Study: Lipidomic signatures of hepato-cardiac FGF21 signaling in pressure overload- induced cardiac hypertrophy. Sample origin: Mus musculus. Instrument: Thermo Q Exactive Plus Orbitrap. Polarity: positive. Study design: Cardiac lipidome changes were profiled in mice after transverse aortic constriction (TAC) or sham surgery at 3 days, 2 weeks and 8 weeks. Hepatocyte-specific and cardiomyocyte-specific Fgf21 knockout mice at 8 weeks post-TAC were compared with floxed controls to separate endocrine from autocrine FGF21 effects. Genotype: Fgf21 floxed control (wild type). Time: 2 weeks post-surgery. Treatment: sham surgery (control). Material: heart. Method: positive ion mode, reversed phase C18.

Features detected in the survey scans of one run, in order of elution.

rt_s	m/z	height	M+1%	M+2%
751	744.6149	6.8e5	49	-
751	700.5518	4.0e5	48	-
751	772.6455	1.9e5	-	-
751	808.5862	1.7e5	55	-
751	758.6284	9.1e4	-	-
752	754.5755	8.3e5	49	12
752	636.6033	2.9e5	46	17
753	761.6539	1.1e6	43	11
753	729.5792	1.6e5	-	-
753	743.5943	1.3e5	-	-
754	618.5825	9.5e4	-	-
755	814.5972	1.4e5	47	-
755	783.6361	1.3e5	-	-
755	624.2369	9.2e4	-	-
756	716.5598	3.1e5	43	-
756	776.6173	1.3e5	49	-
757	890.6636	8.8e4	-	-
757	833.6743	1.7e5	-	-
757	1493.1352	1.2e5	47	-
758	195.1226	1.4e5	-	-
758	847.6903	1.3e5	52	-
759	768.5522	1.7e6	43	10
759	790.5342	3.5e5	48	-
759	605.5510	2.0e5	42	-
759	846.6377	1.7e5	61	-
760	660.5570	2.4e5	41	-
760	739.5707	1.5e5	45	-
760	1492.1317	1.4e5	-	-
760	665.5121	1.3e5	50	-
760	834.6775	9.9e4	-	-
760	734.6157	8.5e4	-	-
766	796.6266	2.4e5	-	-
766	195.1227	1.4e5	-	-
766	239.2246	1.0e5	-	-
767	774.6441	1.5e5	56	-
768	767.5787	1.1e5	-	-
768	1359.8501	1.1e5	82	35
769	473.2647	1.4e5	-	-
769	797.6305	1.2e5	-	-
770	830.6484	4.5e5	53	17
